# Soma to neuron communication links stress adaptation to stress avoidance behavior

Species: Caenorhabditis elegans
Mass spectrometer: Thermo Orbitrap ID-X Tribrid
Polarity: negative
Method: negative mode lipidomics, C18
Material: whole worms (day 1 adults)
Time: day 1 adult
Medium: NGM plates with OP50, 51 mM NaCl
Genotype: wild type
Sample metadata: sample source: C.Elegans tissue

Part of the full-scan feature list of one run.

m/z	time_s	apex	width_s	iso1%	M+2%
846.605	1035	1.1e5	6	-	-
824.660	1035	1.1e5	8	-	-
863.659	1035	9.7e4	9	-	-
416.022	1035	5.3e4	59	-	-
327.181	1036	9.5e4	189	-	-
706.570	1036	7.9e4	6	-	-
591.302	1036	5.3e4	50	-	-
589.323	1038	4.7e4	14	-	-
941.692	1039	2.5e5	6	-	-
776.640	1039	2.4e5	6	61	-
513.489	1039	2.0e5	5	-	-
744.635	1039	1.1e5	9	-	-
341.233	1039	9.7e4	29	-	-
443.228	1039	8.1e4	142	-	-
298.247	1039	8.0e4	59	-	-
297.171	1039	6.5e4	56	-	-
481.229	1039	6.3e4	29	-	-
369.155	1039	5.8e4	55	-	-
295.228	1039	5.7e4	26	-	-
325.311	1039	4.6e4	23	-	-
758.615	1041	4.0e5	8	54	-
892.716	1041	1.3e5	12	-	-
731.596	1041	1.1e5	11	-	-
817.655	1041	1.1e5	11	-	-
459.223	1041	1.0e5	56	-	-
374.190	1041	7.3e4	155	-	-
401.254	1041	6.4e4	23	-	-
385.259	1041	6.4e4	30	-	-
311.259	1041	6.4e4	56	-	-
463.255	1041	6.1e4	56	-	-
371.280	1041	6.0e4	58	-	-
431.265	1041	5.7e4	26	-	-
334.159	1041	5.7e4	56	-	-
385.296	1041	5.1e4	12	-	-
462.242	1041	4.8e4	30	-	-
413.254	1041	4.5e4	27	-	-
420.232	1041	4.5e4	21	-	-
934.698	1042	3.0e5	6	-	-
921.727	1042	1.5e5	8	-	-
463.218	1042	1.0e5	99	-	-
